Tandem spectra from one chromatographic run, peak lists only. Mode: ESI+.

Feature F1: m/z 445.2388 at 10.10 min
82.946 5
104.992 5
166.091 3
168.984 7
175.035 4
197.095 4
228.055 5
245.156 4
299.156 5
314.863 3
357.195 3
362.956 5
370.373 4
399.238 9
405.049 3
408.217 3
427.362 5
429.653 5
442.326 5
443.124 3
443.294 24
443.332 34
445.241 100

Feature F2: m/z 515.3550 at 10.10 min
101.071 6
104.010 6
133.086 6
134.088 6
144.037 5
211.041 8
226.949 15
256.260 5
305.977 6
308.962 6
334.963 6
337.119 5
343.217 7
349.198 5
350.166 6
350.982 8
362.045 7
380.072 6
401.215 6
408.778 6
460.985 7
466.910 5
469.313 9
492.388 8
512.396 8
512.500 8
513.449 11
515.352 100

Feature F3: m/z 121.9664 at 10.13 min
103.957 3
107.062 3
121.966 100

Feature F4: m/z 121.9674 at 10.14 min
80.940 6
121.965 100

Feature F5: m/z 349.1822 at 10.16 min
227.197 5
228.021 5
237.146 6
237.987 7
259.916 12
304.271 8
326.979 5
333.197 8
347.178 12
347.206 6
349.184 100

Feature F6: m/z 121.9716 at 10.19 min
95.063 100
110.045 61

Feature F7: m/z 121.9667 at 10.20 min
80.941 2
81.025 2
81.061 2
91.053 2
105.071 2
121.966 100

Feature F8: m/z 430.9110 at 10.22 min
80.946 6
131.067 10
158.961 23
167.070 9
168.048 11
190.016 6
193.087 7
209.106 6
218.910 8
226.949 100
267.063 7
304.973 7
343.182 7
345.243 8
347.026 7
355.255 8
359.016 6
363.856 6
385.156 6
428.315 17
429.245 12
429.291 41
429.374 9

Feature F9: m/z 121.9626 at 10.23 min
107.059 2
121.965 100

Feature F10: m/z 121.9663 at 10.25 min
83.060 2
98.950 2
103.959 3
105.068 2
107.063 2
121.965 100

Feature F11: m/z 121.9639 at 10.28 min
80.459 5
121.965 100

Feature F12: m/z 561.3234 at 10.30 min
146.103 6
158.967 10
162.994 5
184.886 7
191.018 11
205.110 7
237.037 7
282.281 17
283.106 6
308.967 7
310.307 7
326.987 7
330.840 5
392.027 6
423.173 6
428.984 6
430.380 6
457.280 6
469.327 6
495.327 7
497.655 6
515.322 9
558.455 10
558.753 8
559.386 95
559.517 59
559.763 6
561.325 100

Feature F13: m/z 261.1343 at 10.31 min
188.069 7
209.174 5
218.133 8
233.226 7
261.132 100

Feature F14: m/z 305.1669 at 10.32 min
80.948 30
91.055 100
105.005 29
114.060 48
136.010 51
151.013 79
168.040 89
169.979 49
170.028 44
190.021 49
197.125 47
212.237 40
232.170 33
235.912 41
235.964 32
258.003 60
301.245 47
303.146 30

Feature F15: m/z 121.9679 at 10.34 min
83.059 3
121.966 100

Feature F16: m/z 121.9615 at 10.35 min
117.988 100

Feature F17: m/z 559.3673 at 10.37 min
87.045 43
124.078 28
126.025 34
134.075 35
203.145 28
204.984 22
212.221 24
213.195 22
226.958 49
227.955 28
229.010 23
233.022 23
259.004 27
304.229 23
341.133 24
359.221 23
390.951 58
445.427 44
458.974 22
469.308 45
487.006 27
511.400 26
515.322 100
536.365 30
536.983 34
556.364 65
556.897 23
557.652 49

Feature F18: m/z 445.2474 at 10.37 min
91.980 8
107.967 7
132.985 7
172.976 6
177.123 5
184.890 6
195.977 6
216.930 10
217.008 5
226.954 12
233.022 7
243.951 7
248.866 5
276.929 6
295.193 6
308.102 4
310.233 6
369.223 6
399.226 6
426.319 6
427.349 6
443.234 8
443.263 6
443.304 35
443.336 34
445.244 100

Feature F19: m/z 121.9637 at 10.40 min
121.082 3
121.966 100
122.060 3
122.097 6

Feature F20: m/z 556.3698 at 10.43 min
87.042 65
90.976 29
101.074 35
121.079 37
148.109 27
157.125 38
158.964 58
168.045 26
172.983 32
174.085 35
195.012 28
205.045 33
211.047 37
211.141 28
216.921 98
218.919 53
226.954 40
231.211 26
309.115 26
423.201 25
493.292 40
509.452 39
553.280 37
553.355 100
554.349 40
554.399 35
554.428 52
554.813 38

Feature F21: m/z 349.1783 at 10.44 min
80.947 5
87.973 8
251.046 4
266.088 5
280.142 9
310.331 4
329.104 4
332.269 9
347.192 9
349.183 100

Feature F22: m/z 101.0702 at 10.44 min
100.092 11
101.071 100

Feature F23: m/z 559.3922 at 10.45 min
87.044 25
90.975 22
117.091 26
161.018 30
171.178 21
223.049 30
226.949 100
309.192 26
322.971 22
326.863 27
357.182 22
387.729 27
393.952 25
420.974 30
422.951 22
423.346 24
430.921 36
457.336 32
502.438 32
515.323 47
515.345 52
516.318 24
518.972 21
533.049 22
536.371 30
539.378 25
556.380 71
557.377 30

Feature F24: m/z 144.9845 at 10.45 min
121.966 100
131.962 20
144.981 25

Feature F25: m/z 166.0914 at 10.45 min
83.061 6
84.042 5
96.064 3
123.093 3
124.087 100
125.083 5
148.087 5

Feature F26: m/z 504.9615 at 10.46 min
90.972 9
121.963 5
147.015 9
162.996 11
188.002 8
239.012 5
244.955 5
298.973 4
303.081 5
317.129 4
337.140 5
337.192 8
339.179 5
355.086 5
361.143 4
369.053 4
402.994 6
437.198 11
439.202 5
447.376 5
454.980 4
457.279 13
458.277 5
487.236 4
490.462 7
502.375 6
503.229 6
503.282 100

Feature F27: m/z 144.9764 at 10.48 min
121.966 100
131.961 16

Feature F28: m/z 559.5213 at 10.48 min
87.043 5
95.086 4
101.072 4
158.962 7
175.137 4
191.071 5
195.968 3
226.957 11
230.963 3
342.770 4
352.899 3
358.168 3
358.945 4
371.152 4
390.962 4
411.035 3
424.099 5
424.998 4
427.879 5
445.865 4
490.999 4
492.068 6
502.264 3
516.887 3
545.532 3
555.000 3
557.363 5
559.519 100

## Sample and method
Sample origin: Homo sapiens
Mass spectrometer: maXis impact HD
Material: stool (fecal swab)
Method: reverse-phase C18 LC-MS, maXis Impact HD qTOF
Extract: 90% ethanol-water
Study: American Gut Phase 1 - Metabolomics
Tags: human, stool, fecal, metabolome
